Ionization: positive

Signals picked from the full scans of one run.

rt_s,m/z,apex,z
916,642.537,2.1e1,-
916,927.139,1.7e1,-
916,471.300,5.8e1,-
916,534.458,3.9e1,-
916,568.540,3.9e1,-
916,526.504,3.8e1,-
916,146.985,2.6e1,-
916,758.518,1.8e1,-
916,675.611,1.7e1,-
917,524.488,5.0e1,-
917,799.474,4.5e1,-
917,560.473,4.4e1,-
917,630.563,3.2e1,-
917,413.240,2.9e1,-
917,605.546,2.4e1,-
917,114.017,2.4e1,-
917,117.962,2.3e1,-
917,609.585,2.3e1,-
917,241.880,2.0e1,-
917,592.535,5.5e1,-
917,564.507,5.4e1,-
917,606.556,4.5e1,-
917,765.425,2.4e1,-
917,539.510,2.2e1,-
917,839.432,1.9e1,-
917,167.986,1.9e1,-
918,393.181,6.2e1,-
918,512.479,3.7e1,-
918,569.151,3.6e1,-
918,624.592,3.1e1,-
918,466.424,1.9e1,-
918,545.448,1.8e1,-
918,672.598,1.6e1,-
918,530.455,1.4e1,-
918,615.217,7.4e1,-
918,566.532,5.4e1,-
918,582.175,5.3e1,-
918,357.286,5.3e1,-
918,540.517,4.1e1,-
918,831.440,1.5e1,-
